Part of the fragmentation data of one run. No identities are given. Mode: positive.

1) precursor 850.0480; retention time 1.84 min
#mz;Int.
185.9485;3
193.9941;3
247.0007;5
348.8657;3
357.9557;4
371.2306;3
381.0233;3
387.1656;4
392.1433;3
397.9156;3
411.9402;3
445.5183;3
451.9581;4
455.0733;3
489.8155;5
543.9451;5
563.9798;5
675.9789;3
676.9894;3
692.5635;3
693.9487;3
695.1461;5
782.4904;3
792.5807;4
807.9999;100
808.0823;5
808.9964;15
850.0430;31

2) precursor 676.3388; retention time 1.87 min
#mz;Int.
101.0695;31
106.0507;34
129.1019;46
140.0739;27
185.0910;24
203.0996;39
231.0971;69
258.1137;24
359.1523;19
395.2260;19
414.2003;17
435.2253;18
440.8600;18
445.2512;18
464.7188;41
465.2042;19
507.7818;25
521.2635;93
522.2708;41
551.0568;22
577.5190;18
579.2857;17
595.7536;17
617.5799;20
621.3713;17
649.8399;33
656.3599;19
676.3414;100

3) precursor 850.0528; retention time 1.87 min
#mz;Int.
164.9620;6
168.1497;9
175.9909;9
230.8101;6
254.9698;6
272.9986;6
319.9325;8
338.1071;6
348.9813;10
359.9503;7
449.9699;6
460.9878;6
483.0672;8
537.5585;7
563.9583;8
563.9896;10
612.9238;6
615.3301;7
617.1353;7
635.7869;9
675.9876;16
807.9332;15
807.9950;100
809.0030;22
847.8998;6
848.0228;9
848.3790;7
850.0574;55

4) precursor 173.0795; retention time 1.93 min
#mz;Int.
97.0667;16
130.0426;9
130.9663;9
131.9277;8
140.9870;6
143.9980;8
148.9998;8
149.9336;12
149.9910;8
150.0142;14
156.0361;13
156.1028;8
173.0775;100

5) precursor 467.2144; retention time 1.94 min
#mz;Int.
84.9584;14
104.0380;14
118.0886;65
120.0795;17
129.1042;20
176.1028;14
183.1586;12
187.0985;12
199.0676;16
200.1396;13
205.1170;100
230.0731;13
244.0906;22
260.0977;12
287.0097;13
300.1633;14
304.1866;14
305.1337;19
354.9041;15
375.2289;15
388.4183;15
420.1155;18
445.4502;13
449.2132;21
459.2019;14
464.7466;12
465.0761;15
465.5046;12

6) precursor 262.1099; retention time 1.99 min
#mz;Int.
100.0761;8
119.0876;12
158.1151;12
189.0378;11
198.9573;9
200.1151;8
201.0954;15
206.0922;9
209.0643;13
211.0249;11
213.0928;14
216.1138;18
223.0505;16
235.0598;14
239.0389;10
244.1110;14
246.7892;16
247.1244;17
249.1541;14
262.1066;100

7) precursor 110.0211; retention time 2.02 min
#mz;Int.
86.5054;7
87.0021;28
89.5027;10
95.9997;8
97.5152;11
98.5126;100
99.0100;19
107.5177;18
108.5166;5

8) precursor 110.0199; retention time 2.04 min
#mz;Int.
87.0042;100
96.0097;40
96.0853;5
99.0144;20
105.0183;11
110.0201;11

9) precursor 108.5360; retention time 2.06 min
#mz;Int.
87.0055;47
96.0104;100
96.0861;8
99.0128;22
106.9605;11

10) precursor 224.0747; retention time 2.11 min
#mz;Int.
76.0168;11
95.0478;10
115.0377;7
119.0673;9
135.0280;14
141.9556;11
149.0119;10
149.0419;14
152.1133;5
159.9721;12
168.1375;10
177.0148;13
178.0749;15
182.9494;10
190.9625;10
201.9847;7
202.8790;9
207.0482;10
213.9706;9
224.0785;100

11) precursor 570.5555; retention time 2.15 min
#mz;Int.
86.0962;8
104.0532;4
129.1016;35
130.1050;5
175.0943;4
185.0912;9
195.1115;4
201.0888;9
209.0930;5
213.0857;13
215.1361;7
216.1341;4
219.0807;6
226.1177;19
240.1321;8
241.1296;4
244.1279;7
277.1266;5
294.2052;4
317.7837;5
388.2855;5
405.2068;4
455.4671;4
526.5018;18
527.0076;9
567.0808;4
568.3403;4
570.5573;100

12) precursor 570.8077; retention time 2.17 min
#mz;Int.
84.0430;7
86.0955;8
102.0564;10
104.0527;12
129.1023;40
130.1049;10
167.0822;6
168.9542;4
213.0889;14
216.1295;7
226.1148;10
227.1216;5
240.1347;7
242.1870;5
243.1335;4
244.1301;4
245.0580;4
271.1784;5
357.7518;5
370.2819;5
526.5048;6
527.0139;11
554.3060;5
561.1444;5
562.1747;5
566.0522;5
566.8091;6
570.8124;100

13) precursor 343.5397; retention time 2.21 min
#mz;Int.
77.0369;12
86.0978;21
103.0466;15
120.0819;100
173.1310;38
180.0814;12
195.0792;21
197.0788;12
207.0554;12
212.1398;29
218.9207;14
222.1085;16
234.1036;18
254.0141;21
255.1526;16
259.1232;14
264.9346;18
292.6782;19
294.8496;45
294.9348;18
295.1819;28
301.0584;18
313.2047;20
316.1046;15
325.1416;13
341.2290;23
341.2747;27
341.7332;21

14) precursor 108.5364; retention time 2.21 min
#mz;Int.
87.0071;57
90.8971;12
96.0104;100
96.1052;12
98.0166;26

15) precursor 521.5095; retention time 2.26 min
#mz;Int.
102.0543;9
130.0483;7
133.0619;3
273.1036;3
351.6697;3
456.2101;3
463.0297;4
498.4940;71
498.7470;3
498.9952;13
507.4995;100
507.9503;3
508.0002;14
508.5106;4
509.9968;11
510.5050;4
515.0563;3
516.5063;9
518.2927;3
518.5451;5
518.6318;3
519.0041;11
519.2867;3
519.4396;4
519.5946;3
519.6260;3
519.7773;3
519.9352;4

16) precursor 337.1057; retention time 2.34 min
#mz;Int.
76.0221;12
112.0897;6
140.9026;6
140.9855;8
144.1020;6
151.0078;6
155.9775;6
159.0770;10
188.0768;6
208.1072;12
213.0892;6
229.0208;8
247.0492;8
258.0056;8
263.0063;5
274.9339;10
275.2116;7
280.9823;10
284.1269;7
290.0087;9
293.0468;10
299.1602;8
313.0069;8
315.0883;10
319.1955;6
319.2892;9
331.2159;8
337.1021;100

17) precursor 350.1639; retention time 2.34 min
#mz;Int.
85.0798;12
86.0010;10
120.0403;7
130.0859;10
132.0128;33
170.9989;10
185.0903;8
211.1289;8
212.1103;49
225.9937;12
229.1503;15
230.1142;17
232.9582;8
258.1116;21
259.1019;8
260.8170;7
264.1726;11
265.9673;7
269.1944;10
305.1073;12
305.9610;8
306.0895;8
312.0963;16
312.9443;7
325.9396;15
331.8366;11
348.1906;9
350.1643;100

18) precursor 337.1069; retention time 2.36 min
#mz;Int.
104.0524;11
185.0250;8
195.0933;8
201.1088;11
225.0983;11
225.9518;12
228.9687;7
232.9197;6
242.0048;10
242.9410;17
243.1411;10
252.9912;10
258.9932;8
266.7083;15
278.9976;12
280.0474;12
287.9967;9
301.1832;8
301.2345;6
307.1364;13
311.1511;7
313.1824;6
315.1667;10
317.0335;9
317.1678;16
329.0459;8
334.1487;5
337.1067;100

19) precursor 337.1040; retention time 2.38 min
#mz;Int.
85.0988;12
86.0967;8
115.0356;8
132.0794;8
139.1117;9
151.0935;8
176.0361;7
185.1687;7
187.9435;10
197.1073;7
200.7951;7
204.9001;7
207.0608;7
214.1056;10
215.9822;11
247.9167;11
264.0097;12
272.8840;10
272.9244;9
284.1899;8
306.1176;10
308.1604;12
310.8794;7
316.0657;7
319.1825;9
331.2180;10
335.1570;8
337.1047;100

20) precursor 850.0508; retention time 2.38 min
#mz;Int.
157.0993;5
173.0559;8
187.9498;8
236.1475;7
245.9432;5
304.0191;7
359.9432;8
401.8909;6
471.9548;6
544.9640;6
564.0644;6
609.7651;6
635.9456;7
658.2726;5
675.9719;17
707.9734;7
708.8075;8
765.8490;6
767.3976;6
801.0205;8
807.8021;6
807.9987;100
808.9989;14
820.1915;5
826.2345;5
828.4147;6
828.9816;9
850.0458;53

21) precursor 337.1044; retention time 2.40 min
#mz;Int.
76.0210;11
84.0809;9
86.0942;8
104.0511;9
126.1264;8
130.0686;15
139.1154;10
147.1189;11
164.9781;14
179.0468;8
181.0390;11
184.9335;9
209.0190;9
258.0607;14
261.1293;9
283.1679;7
290.0496;14
292.0474;13
295.2170;11
296.0393;13
299.1323;10
300.9752;13
314.9626;9
315.1820;10
331.1993;9
335.0959;13
335.1370;10
337.1069;100

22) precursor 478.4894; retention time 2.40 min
#mz;Int.
102.0604;21
104.0517;32
106.0512;15
129.1013;28
130.1043;22
143.1248;12
203.0275;13
213.0853;22
219.0749;17
226.1199;21
227.0563;11
227.1297;12
229.0388;12
232.1395;13
244.1328;18
281.1093;11
307.1258;12
344.1248;13
399.2087;11
403.0125;14
415.1625;13
421.7201;12
439.7332;12
450.7092;13
466.4860;15
468.2396;20
472.0067;16
478.4940;100

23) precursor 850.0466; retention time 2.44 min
#mz;Int.
155.0790;4
181.0643;4
181.9587;4
244.1795;4
247.9391;4
268.0589;4
316.1101;4
319.9331;6
468.9706;4
543.9568;6
563.9697;12
569.2199;4
595.0818;5
616.2982;4
647.5208;4
655.9756;4
675.9791;12
708.7050;4
727.2824;4
728.3097;7
757.3951;4
807.9072;5
807.9994;100
808.9900;8
809.9923;4
846.4133;4
847.8593;4
850.0437;44

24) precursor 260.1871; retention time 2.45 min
#mz;Int.
85.0276;40
118.0840;11
123.0831;14
130.9960;7
149.0151;8
167.0199;23
184.9415;10
201.1161;9
203.0007;5
215.8976;5
222.0165;9
222.9315;9
223.0496;10
232.0747;14
237.9385;11
243.1178;9
250.9798;5
260.1881;100

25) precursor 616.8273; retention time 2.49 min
#mz;Int.
120.0838;13
129.1028;42
139.0881;13
185.1277;11
197.0928;15
198.0998;11
245.0758;27
245.9357;13
258.1402;16
267.7470;12
269.9370;15
337.1096;30
368.1902;14
379.2516;11
443.2515;14
474.2008;12
540.0115;11
541.9843;12
545.9188;12
582.0723;13
595.9238;16
606.0609;13
610.5239;12
613.5891;14
613.8033;12
614.0707;12
614.3099;14
616.8357;100

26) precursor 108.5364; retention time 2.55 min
#mz;Int.
86.5084;9
90.9483;6
97.5135;17
98.5125;100
100.3027;4
105.0318;10

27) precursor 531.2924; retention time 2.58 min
#mz;Int.
84.0773;7
86.0960;16
104.0507;14
120.0788;8
124.0733;4
143.0666;5
145.0582;10
217.0813;5
217.1359;5
226.1122;4
227.0289;5
245.0992;10
247.1123;5
258.1435;11
286.1847;4
325.1817;5
357.1730;6
371.1806;4
419.1882;5
431.2204;5
446.7650;5
447.2618;7
473.7241;5
488.7505;4
518.2178;5
528.1655;6
529.3066;5
531.2943;100

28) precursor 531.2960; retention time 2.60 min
#mz;Int.
86.0955;8
126.0614;5
127.9970;6
129.1035;12
134.9917;6
156.1036;5
195.0549;5
218.1524;7
223.1641;5
240.1007;5
245.1004;10
269.9552;6
354.1763;9
369.9504;6
415.2293;6
434.1453;6
437.9010;6
441.8984;6
473.8394;6
486.9780;6
528.2896;14
528.3290;7
528.6111;7
528.6696;7
528.7885;14
529.0461;10
529.2977;7
531.2946;100

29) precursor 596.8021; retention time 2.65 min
#mz;Int.
120.0857;10
129.1026;6
146.0614;5
167.1183;6
174.0580;4
176.1033;4
227.0989;4
246.9905;4
263.0991;6
284.1294;4
335.1922;4
340.1438;4
379.7345;6
439.1780;5
444.7408;7
452.7631;6
453.7838;5
456.2588;4
461.3156;4
562.9070;5
563.9423;5
582.2385;5
591.0950;4
593.1151;5
594.0740;4
594.3411;5
595.2936;7
596.8015;100

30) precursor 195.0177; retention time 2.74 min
#mz;Int.
99.9861;20
135.0463;100
137.0691;14
154.9672;20
167.0244;22
170.9706;17
172.0329;15
178.0993;13

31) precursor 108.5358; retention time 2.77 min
#mz;Int.
87.0045;100
90.9006;29
96.0095;14

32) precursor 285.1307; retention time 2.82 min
#mz;Int.
101.0040;8
121.0982;6
139.1483;8
150.9796;7
156.0142;11
185.1529;8
210.1988;7
219.2516;7
226.7666;15
235.1284;7
236.0237;11
239.0945;11
239.1538;7
245.0462;10
245.9926;5
247.9677;7
248.9306;8
255.9071;9
258.0094;11
260.0583;13
265.2535;7
266.9599;14
283.1847;7
285.1308;100

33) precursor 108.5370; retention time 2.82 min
#mz;Int.
86.9927;8
96.0093;18
97.4953;9
98.5112;100
99.9488;8
105.5359;12

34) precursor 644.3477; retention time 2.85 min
#mz;Int.
86.0944;4
120.0811;4
126.0550;3
153.1008;5
173.1298;3
201.1107;8
215.0985;3
229.1021;6
233.1697;3
242.1572;4
251.1254;5
261.1636;4
272.1721;3
356.1985;3
371.2342;4
376.1679;3
520.5320;3
579.0042;3
581.5577;3
589.5275;3
607.4794;3
628.9554;3
635.8541;3
641.9622;4
642.3248;3
642.5386;3
642.8433;5
644.3494;100

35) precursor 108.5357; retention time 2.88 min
#mz;Int.
87.0043;59
96.0098;100
97.9876;16
98.0170;22

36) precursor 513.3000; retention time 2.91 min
#mz;Int.
126.0567;3
147.1079;3
171.1167;2
173.1301;4
177.1317;4
181.0991;3
186.1239;3
189.1308;4
201.1123;3
222.9771;2
224.9817;3
229.1188;3
247.1957;3
283.1164;2
331.1418;3
335.9225;3
353.2548;2
356.2797;2
370.2792;4
388.2859;4
406.8678;3
455.1765;3
467.9883;3
475.0330;3
495.2933;14
499.7394;3
511.2167;3
513.2972;100

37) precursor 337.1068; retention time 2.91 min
#mz;Int.
83.9753;9
84.0465;9
116.0721;13
131.0015;12
142.9985;7
157.0128;11
158.9958;12
182.9440;9
203.0185;7
224.1384;10
224.9583;11
228.0688;7
228.9234;9
235.0501;9
237.0441;7
238.0598;8
241.1929;7
255.0701;9
264.9099;11
265.0966;9
270.9572;9
303.0887;7
303.2386;8
309.0851;10
314.2019;12
320.2008;8
334.9019;8
337.1064;100

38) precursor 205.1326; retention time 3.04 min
#mz;Int.
97.9910;4
105.0340;6
126.0518;3
132.9765;3
146.9956;4
154.9440;6
167.0146;5
170.0775;12
178.1222;12
181.9501;6
183.0071;5
198.1125;5
203.0788;10
205.1294;100

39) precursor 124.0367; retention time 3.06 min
#mz;Int.
81.0472;70
100.9375;77
115.9669;100

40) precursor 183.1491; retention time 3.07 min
#mz;Int.
97.9671;34
98.9713;7
104.0663;8
108.9179;13
113.9605;23
114.9662;6
117.9823;13
131.9770;18
141.9595;51
155.0288;13
155.0694;12
156.1391;100
157.1395;8
159.9667;95
160.9724;35
161.0958;6
177.9818;18
178.9899;9
183.1476;74

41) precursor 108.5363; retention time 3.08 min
#mz;Int.
77.9977;48
87.0039;100
94.0134;48
96.0117;32
98.9468;21

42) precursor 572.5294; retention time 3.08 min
#mz;Int.
84.0828;14
149.0126;28
165.9853;11
167.1046;12
209.1643;15
281.1902;14
304.9834;15
311.9675;12
312.2680;15
341.1493;12
348.1683;12
385.0216;13
387.2572;14
394.9706;15
397.2564;14
436.7603;13
462.5611;17
468.7386;17
474.4602;13
478.9781;15
490.7231;14
505.4868;15
526.5111;100
526.9569;15
526.9983;45
546.9584;12
570.2351;12
570.2689;12

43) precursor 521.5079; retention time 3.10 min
#mz;Int.
110.0736;20
113.0226;14
149.0113;13
150.0325;13
225.0380;15
243.0669;21
271.0612;100
272.0670;72
273.0552;15
290.0934;15
293.9714;14
312.0989;17
327.1571;13
337.1032;16
353.8192;14
416.0139;16
445.1016;19
452.0038;22
474.5307;13
497.0765;16
497.1132;22
498.4938;62
498.9958;17
500.7807;21
505.4338;19
507.5000;39
509.9978;16
519.1113;79

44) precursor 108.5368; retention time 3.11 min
#mz;Int.
89.5076;19
95.0127;10
96.0091;10
98.5118;100
105.0145;9

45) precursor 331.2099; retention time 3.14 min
#mz;Int.
143.0026;8
148.0004;5
149.0592;33
157.1030;14
177.9529;6
243.1090;6
254.9759;4
256.0052;6
256.1924;3
259.0154;6
278.0150;7
288.9590;4
304.0858;5
310.9846;5
314.0857;6
316.1487;7
316.9805;5
329.1561;3
329.1903;18
329.2278;5
331.2082;100

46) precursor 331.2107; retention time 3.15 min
#mz;Int.
127.1106;7
131.0018;4
131.0432;3
149.0632;26
162.0117;5
168.0459;5
175.0370;4
179.0561;4
189.0198;4
191.1824;5
199.0263;4
200.9348;3
209.0302;4
218.9651;5
229.0804;5
237.0963;3
239.0185;7
253.0455;4
256.9958;10
281.0766;3
283.8951;4
302.9110;4
312.8755;3
323.2934;8
327.9769;3
329.1906;17
329.2385;13
331.2072;100

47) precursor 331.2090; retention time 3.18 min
#mz;Int.
127.0943;8
145.1054;8
149.0630;9
154.0155;6
235.0067;7
236.9493;7
237.0836;5
243.0711;5
246.8638;9
248.8976;6
248.9713;5
260.9402;4
264.9979;8
270.1696;7
272.1873;8
275.1590;5
284.0228;8
284.8949;10
286.0013;9
289.0459;5
294.0087;8
318.2079;7
321.2213;8
329.1396;8
329.1946;13
329.2514;7
331.2109;100

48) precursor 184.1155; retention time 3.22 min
#mz;Int.
97.9685;28
113.9617;7
117.9788;9
129.0233;12
131.9736;18
141.9586;25
143.9546;7
144.0842;8
156.1406;12
156.9887;9
159.9704;100
161.0986;24
162.0909;7
163.0092;17
163.0926;9
177.9803;18
179.1093;5
181.1227;7

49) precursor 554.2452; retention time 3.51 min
#mz;Int.
148.0040;2
257.0219;1
366.1068;2
386.1278;1
399.2228;1
421.6820;1
468.2340;1
490.1904;2
500.2151;5
500.7523;2
501.2177;2
502.2126;2
502.2607;1
506.1895;1
507.5541;1
510.7211;1
518.2209;13
519.2009;1
519.2388;3
520.2112;2
524.2413;3
526.5085;2
527.0032;1
527.5154;1
536.2361;32
537.2394;11
538.2394;4
554.2445;100

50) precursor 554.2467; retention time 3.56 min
#mz;Int.
88.0353;3
120.0792;2
163.9794;3
203.0714;2
233.1128;4
249.1473;2
292.1795;2
299.0459;2
382.0956;3
395.4771;2
470.1912;3
476.2150;3
485.1915;2
500.2054;2
512.2455;2
517.2447;3
518.2232;14
519.2286;4
519.4965;3
524.1297;2
527.0023;3
536.2368;17
537.2429;11
537.5171;2
538.2223;4
539.2408;3
549.8689;3
554.2465;100

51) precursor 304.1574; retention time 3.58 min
#mz;Int.
111.0038;12
130.9951;7
133.0286;11
137.0958;12
186.9402;8
194.9433;9
208.9730;10
212.9526;14
224.1053;5
224.1703;12
230.1223;8
230.9465;9
238.9764;10
240.1796;9
243.0253;10
245.8882;8
247.0152;10
257.2227;5
258.1225;9
258.1522;10
266.9676;10
282.1519;10
287.0815;7
288.1335;14
295.1095;9
299.1343;9
302.1615;8
304.1557;100

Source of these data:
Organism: Mus musculus
Instrument: Bruker impact HD (Q-TOF)
Preparation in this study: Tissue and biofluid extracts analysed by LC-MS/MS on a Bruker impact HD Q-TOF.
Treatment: poly(I:C) (maternal immune stimulation)
Material: maternal small intestine
Time: embryonic day 17.5
Project: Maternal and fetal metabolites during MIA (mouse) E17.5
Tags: Microbiome, pregnancy, fetomaternal
MassIVE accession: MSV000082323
